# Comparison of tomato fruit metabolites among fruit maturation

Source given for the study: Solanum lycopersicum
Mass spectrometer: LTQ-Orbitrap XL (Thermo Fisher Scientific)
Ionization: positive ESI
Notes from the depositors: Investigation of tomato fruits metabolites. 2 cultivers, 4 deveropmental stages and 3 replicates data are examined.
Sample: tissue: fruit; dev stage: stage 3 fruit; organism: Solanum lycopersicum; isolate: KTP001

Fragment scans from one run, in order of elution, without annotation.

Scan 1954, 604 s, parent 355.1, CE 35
DOMINANT (above 60% of base peak): [162.9]

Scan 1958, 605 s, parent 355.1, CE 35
DOMINANT (above 60% of base peak): [162.9]

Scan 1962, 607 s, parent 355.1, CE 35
DOMINANT (above 60% of base peak): [162.9]

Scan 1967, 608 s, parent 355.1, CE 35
DOMINANT (above 60% of base peak): [162.9]

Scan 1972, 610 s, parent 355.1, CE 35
DOMINANT (above 60% of base peak): [163.0]

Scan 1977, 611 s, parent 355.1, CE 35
DOMINANT (above 60% of base peak): [162.9]

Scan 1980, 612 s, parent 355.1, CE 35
DOMINANT (above 60% of base peak): [162.9; 163.9]

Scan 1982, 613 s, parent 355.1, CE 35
DOMINANT (above 60% of base peak): [162.9]

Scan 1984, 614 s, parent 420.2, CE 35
DOMINANT (above 60% of base peak): [294.8]
MAJOR (25-60%): [258.9]
MINOR (5-25%): [132.9; 144.9; 205.0; 217.0; 240.9; 252.8; 270.3; 270.9; 277.0; 385.0]
TRACE (below 5%): [288.0; 402.9]

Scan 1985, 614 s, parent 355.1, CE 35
DOMINANT (above 60% of base peak): [162.9; 163.9]

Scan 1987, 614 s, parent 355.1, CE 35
DOMINANT (above 60% of base peak): [162.9]

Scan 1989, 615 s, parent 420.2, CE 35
DOMINANT (above 60% of base peak): [294.9]
MINOR (5-25%): [145.0; 205.0; 217.0; 240.9; 252.8; 259.0; 271.0; 277.0; 384.6]
TRACE (below 5%): [163.0; 288.0]

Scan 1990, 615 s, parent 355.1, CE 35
DOMINANT (above 60% of base peak): [162.9; 163.9]

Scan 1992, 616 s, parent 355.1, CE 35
DOMINANT (above 60% of base peak): [163.0]

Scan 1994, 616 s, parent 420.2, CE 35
DOMINANT (above 60% of base peak): [295.0]
MAJOR (25-60%): [258.9; 270.9]
MINOR (5-25%): [145.0; 162.9; 205.0; 217.0; 241.0; 253.0; 270.3; 276.8; 294.4; 385.0; 402.6]

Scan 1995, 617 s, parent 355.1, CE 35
DOMINANT (above 60% of base peak): [162.9; 163.9]

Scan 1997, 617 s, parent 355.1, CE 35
DOMINANT (above 60% of base peak): [162.9]

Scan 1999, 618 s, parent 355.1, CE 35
DOMINANT (above 60% of base peak): [163.0; 163.9]

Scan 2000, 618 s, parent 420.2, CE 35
DOMINANT (above 60% of base peak): [295.0]
MAJOR (25-60%): [240.9; 258.9]
MINOR (5-25%): [133.0; 144.8; 163.0; 205.0; 216.9; 253.0; 270.4; 271.0; 276.9; 294.3; 384.8]

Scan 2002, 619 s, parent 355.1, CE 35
DOMINANT (above 60% of base peak): [162.9]

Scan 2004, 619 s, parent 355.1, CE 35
DOMINANT (above 60% of base peak): [163.0; 163.9]

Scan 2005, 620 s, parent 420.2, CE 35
DOMINANT (above 60% of base peak): [294.8]
MAJOR (25-60%): [240.9; 258.8; 270.7]
MINOR (5-25%): [145.0; 204.9; 216.9; 252.9; 276.9; 385.0; 402.8]
TRACE (below 5%): [132.9; 187.0; 223.0]

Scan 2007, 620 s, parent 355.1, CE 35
DOMINANT (above 60% of base peak): [162.9]

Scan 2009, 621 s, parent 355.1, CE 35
DOMINANT (above 60% of base peak): [162.9; 163.9]

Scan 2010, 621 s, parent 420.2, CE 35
DOMINANT (above 60% of base peak): [294.9]
MAJOR (25-60%): [240.9; 258.8; 270.9]
MINOR (5-25%): [132.9; 145.0; 205.0; 216.9; 223.0; 252.9; 276.9; 384.9]
TRACE (below 5%): [162.9]

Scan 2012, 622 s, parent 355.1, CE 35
DOMINANT (above 60% of base peak): [163.0]

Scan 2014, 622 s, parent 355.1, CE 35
DOMINANT (above 60% of base peak): [162.9; 163.9]

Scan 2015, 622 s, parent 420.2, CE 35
DOMINANT (above 60% of base peak): [240.9; 294.9]
MINOR (5-25%): [144.9; 162.9; 205.1; 216.9; 222.9; 252.9; 258.3; 259.1; 270.7; 276.8; 385.0; 402.8]

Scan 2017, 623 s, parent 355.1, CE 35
DOMINANT (above 60% of base peak): [162.9]

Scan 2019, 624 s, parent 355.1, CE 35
DOMINANT (above 60% of base peak): [162.9; 163.8]

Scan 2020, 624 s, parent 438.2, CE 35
DOMINANT (above 60% of base peak): [276.1]

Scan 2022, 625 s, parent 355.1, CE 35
DOMINANT (above 60% of base peak): [162.9]

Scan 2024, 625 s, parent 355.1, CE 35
DOMINANT (above 60% of base peak): [162.9; 163.9]

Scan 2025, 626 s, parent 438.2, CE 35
DOMINANT (above 60% of base peak): [276.1]

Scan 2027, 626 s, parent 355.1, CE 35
DOMINANT (above 60% of base peak): [162.9]

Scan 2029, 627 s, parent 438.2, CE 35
DOMINANT (above 60% of base peak): [276.1]

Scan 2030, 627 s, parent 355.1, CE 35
DOMINANT (above 60% of base peak): [162.9; 164.0]

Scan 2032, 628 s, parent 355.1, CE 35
DOMINANT (above 60% of base peak): [162.9]

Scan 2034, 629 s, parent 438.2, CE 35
DOMINANT (above 60% of base peak): [276.1]

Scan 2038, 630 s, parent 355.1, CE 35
DOMINANT (above 60% of base peak): [162.9]

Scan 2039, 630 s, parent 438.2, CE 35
DOMINANT (above 60% of base peak): [276.1]

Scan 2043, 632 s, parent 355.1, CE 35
DOMINANT (above 60% of base peak): [162.9]
MINOR (5-25%): [174.9]

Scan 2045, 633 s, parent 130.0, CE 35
DOMINANT (above 60% of base peak): [129.9]
MAJOR (25-60%): [83.8]

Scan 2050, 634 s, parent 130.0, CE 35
DOMINANT (above 60% of base peak): [129.8]
MAJOR (25-60%): [83.8]

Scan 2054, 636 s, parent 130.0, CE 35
DOMINANT (above 60% of base peak): [129.9]
MAJOR (25-60%): [83.8]

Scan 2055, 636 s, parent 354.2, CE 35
DOMINANT (above 60% of base peak): [174.9]
MAJOR (25-60%): [157.1]
MINOR (5-25%): [191.9]

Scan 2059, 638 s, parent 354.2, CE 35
DOMINANT (above 60% of base peak): [174.9]
MINOR (5-25%): [156.9; 191.9]

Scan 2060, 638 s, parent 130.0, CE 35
DOMINANT (above 60% of base peak): [129.8]
MAJOR (25-60%): [83.8]

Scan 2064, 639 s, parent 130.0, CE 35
DOMINANT (above 60% of base peak): [129.8]
MAJOR (25-60%): [83.8]

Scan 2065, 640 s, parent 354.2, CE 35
DOMINANT (above 60% of base peak): [174.9]
MINOR (5-25%): [156.9; 192.0]

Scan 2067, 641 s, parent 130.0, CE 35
DOMINANT (above 60% of base peak): [129.8]
MAJOR (25-60%): [83.8]

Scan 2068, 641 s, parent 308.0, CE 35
DOMINANT (above 60% of base peak): [243.9; 279.9; 308.0]
MAJOR (25-60%): [265.9]
MINOR (5-25%): [201.9; 208.9; 245.0; 290.0; 291.0; 298.7]
TRACE (below 5%): [207.9]

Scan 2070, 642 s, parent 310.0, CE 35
DOMINANT (above 60% of base peak): [282.0; 310.0]
MAJOR (25-60%): [246.0; 267.8]
MINOR (5-25%): [201.8; 204.0; 244.0; 291.9]
TRACE (below 5%): [113.8; 247.0]

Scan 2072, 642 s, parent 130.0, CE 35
DOMINANT (above 60% of base peak): [129.9]
MAJOR (25-60%): [83.9]

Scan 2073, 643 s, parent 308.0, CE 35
DOMINANT (above 60% of base peak): [279.9; 307.9]
MAJOR (25-60%): [243.9; 265.9]
MINOR (5-25%): [201.8; 245.1; 290.1]
TRACE (below 5%): [207.9; 209.0; 262.1]

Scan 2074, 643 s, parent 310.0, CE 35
DOMINANT (above 60% of base peak): [281.9; 309.9]
MAJOR (25-60%): [246.0; 267.9]
MINOR (5-25%): [203.8; 243.9; 247.0; 292.1]
TRACE (below 5%): [113.9; 202.0]

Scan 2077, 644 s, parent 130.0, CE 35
DOMINANT (above 60% of base peak): [129.9]
MAJOR (25-60%): [83.8]

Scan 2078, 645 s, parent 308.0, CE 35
DOMINANT (above 60% of base peak): [243.9; 279.9; 307.9]
MAJOR (25-60%): [265.8]
MINOR (5-25%): [202.0; 208.0; 244.9; 289.9]
TRACE (below 5%): [209.0; 262.0]

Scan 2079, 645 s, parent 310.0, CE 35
DOMINANT (above 60% of base peak): [282.0; 310.0]
MAJOR (25-60%): [246.0; 267.8]
MINOR (5-25%): [203.9; 243.9; 281.4; 292.0]
TRACE (below 5%): [114.0]

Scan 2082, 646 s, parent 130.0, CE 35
DOMINANT (above 60% of base peak): [129.8]
MAJOR (25-60%): [83.8]

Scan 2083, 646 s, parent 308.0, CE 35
DOMINANT (above 60% of base peak): [280.0; 307.9]
MAJOR (25-60%): [243.9; 265.8]
MINOR (5-25%): [201.8; 207.8; 209.1; 245.0; 262.0; 289.9]

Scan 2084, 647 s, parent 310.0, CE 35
DOMINANT (above 60% of base peak): [281.9; 309.9]
MAJOR (25-60%): [246.0; 267.8]
MINOR (5-25%): [203.9; 243.9; 292.0]
TRACE (below 5%): [113.9; 247.0; 293.0]

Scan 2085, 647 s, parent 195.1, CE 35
DOMINANT (above 60% of base peak): [194.9]
TRACE (below 5%): [132.9; 137.0; 153.9; 167.0; 177.0]

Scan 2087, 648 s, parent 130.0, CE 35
DOMINANT (above 60% of base peak): [129.9]
MAJOR (25-60%): [83.8]

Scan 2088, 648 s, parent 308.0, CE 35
DOMINANT (above 60% of base peak): [279.9; 307.9]
MAJOR (25-60%): [243.9; 265.9]
MINOR (5-25%): [201.9; 209.0; 244.9; 262.0; 290.4]
TRACE (below 5%): [207.9; 289.6]

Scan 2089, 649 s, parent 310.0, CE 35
DOMINANT (above 60% of base peak): [281.9; 309.9]
MAJOR (25-60%): [245.9; 267.9]
MINOR (5-25%): [201.9; 203.8; 244.0; 247.1; 292.1]
TRACE (below 5%): [114.0]

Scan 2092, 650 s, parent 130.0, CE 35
DOMINANT (above 60% of base peak): [129.9]
MAJOR (25-60%): [83.8]

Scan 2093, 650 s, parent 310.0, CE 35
DOMINANT (above 60% of base peak): [281.9; 309.9]
MAJOR (25-60%): [245.9; 267.8]
MINOR (5-25%): [204.0; 243.9; 292.0]
TRACE (below 5%): [114.0; 247.1]

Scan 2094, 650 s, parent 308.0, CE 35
DOMINANT (above 60% of base peak): [279.9; 307.9]
MAJOR (25-60%): [244.0; 265.8]
MINOR (5-25%): [201.9; 209.0; 245.0; 262.0; 290.0]

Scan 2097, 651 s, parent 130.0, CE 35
DOMINANT (above 60% of base peak): [129.9]
MAJOR (25-60%): [83.8]

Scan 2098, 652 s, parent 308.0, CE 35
DOMINANT (above 60% of base peak): [279.9; 307.9]
MAJOR (25-60%): [243.9; 262.0; 265.8]
MINOR (5-25%): [201.9; 208.0; 245.0; 290.1]
TRACE (below 5%): [209.0]

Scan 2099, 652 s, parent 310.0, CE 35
DOMINANT (above 60% of base peak): [281.9; 309.9]
MAJOR (25-60%): [246.0; 267.9]
MINOR (5-25%): [113.9; 203.9; 243.9; 245.1; 292.0]

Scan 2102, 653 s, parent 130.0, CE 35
DOMINANT (above 60% of base peak): [129.8]
MAJOR (25-60%): [83.8]

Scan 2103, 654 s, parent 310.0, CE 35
DOMINANT (above 60% of base peak): [281.9; 309.9]
MAJOR (25-60%): [246.0; 267.9]
MINOR (5-25%): [203.8; 243.9; 247.0; 291.9]
TRACE (below 5%): [201.9]

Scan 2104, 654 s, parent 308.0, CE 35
DOMINANT (above 60% of base peak): [243.9; 279.9; 308.0]
MAJOR (25-60%): [262.0; 265.9]
MINOR (5-25%): [202.0; 209.1; 245.0; 290.0; 290.9]
TRACE (below 5%): [208.0]

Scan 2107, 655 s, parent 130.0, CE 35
DOMINANT (above 60% of base peak): [129.9]
MAJOR (25-60%): [83.8]

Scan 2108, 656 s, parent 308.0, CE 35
DOMINANT (above 60% of base peak): [243.9; 261.9; 279.9; 307.9]
MAJOR (25-60%): [265.9]
MINOR (5-25%): [201.9; 209.0; 245.0; 290.0]
TRACE (below 5%): [208.1; 290.9]

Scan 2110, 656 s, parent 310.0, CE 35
DOMINANT (above 60% of base peak): [281.9; 309.9]
MAJOR (25-60%): [245.9; 267.8]
MINOR (5-25%): [201.8; 204.0; 244.0; 291.9]
TRACE (below 5%): [114.0; 247.0]

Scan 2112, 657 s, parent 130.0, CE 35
DOMINANT (above 60% of base peak): [129.9]
MAJOR (25-60%): [83.8]

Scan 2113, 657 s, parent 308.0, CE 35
DOMINANT (above 60% of base peak): [243.9; 262.0; 279.9; 307.9]
MAJOR (25-60%): [265.8]
MINOR (5-25%): [201.9; 209.0; 245.0; 289.9; 290.9]
TRACE (below 5%): [208.0]

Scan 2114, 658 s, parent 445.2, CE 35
DOMINANT (above 60% of base peak): [428.1]
MAJOR (25-60%): [294.9]
MINOR (5-25%): [258.9; 266.0]
TRACE (below 5%): [241.0]

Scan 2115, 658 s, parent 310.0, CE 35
DOMINANT (above 60% of base peak): [281.9; 309.9]
MAJOR (25-60%): [267.9]
MINOR (5-25%): [114.0; 203.9; 243.9; 245.5; 246.1; 292.2]
TRACE (below 5%): [201.9; 247.0]

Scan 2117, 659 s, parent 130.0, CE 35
DOMINANT (above 60% of base peak): [129.9]
MAJOR (25-60%): [83.8]

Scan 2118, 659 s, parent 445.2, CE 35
DOMINANT (above 60% of base peak): [428.1]
MAJOR (25-60%): [294.9]
MINOR (5-25%): [258.9; 266.1]

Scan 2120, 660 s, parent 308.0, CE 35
DOMINANT (above 60% of base peak): [279.9; 308.0]
MAJOR (25-60%): [243.9; 262.0; 265.8]
MINOR (5-25%): [202.0; 208.0; 245.0; 290.1]
TRACE (below 5%): [209.0]

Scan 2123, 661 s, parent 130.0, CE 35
DOMINANT (above 60% of base peak): [129.9]
MAJOR (25-60%): [83.8]

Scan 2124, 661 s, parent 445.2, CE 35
DOMINANT (above 60% of base peak): [428.0]
MAJOR (25-60%): [294.9]
MINOR (5-25%): [258.9; 266.0]
TRACE (below 5%): [276.9]

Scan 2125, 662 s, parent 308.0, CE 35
DOMINANT (above 60% of base peak): [280.0; 307.9]
MAJOR (25-60%): [243.9; 262.0; 265.9]
MINOR (5-25%): [201.9; 209.1; 245.1; 290.1]

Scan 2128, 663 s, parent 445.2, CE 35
DOMINANT (above 60% of base peak): [428.0]
MAJOR (25-60%): [294.9]
MINOR (5-25%): [258.9; 266.0]
TRACE (below 5%): [276.9]

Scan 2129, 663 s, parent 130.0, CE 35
DOMINANT (above 60% of base peak): [129.9]
MAJOR (25-60%): [83.8]

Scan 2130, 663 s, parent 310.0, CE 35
DOMINANT (above 60% of base peak): [282.0; 309.9]
MAJOR (25-60%): [245.9; 267.8]
MINOR (5-25%): [203.9; 243.9; 247.1; 292.0]
TRACE (below 5%): [113.9; 201.9]
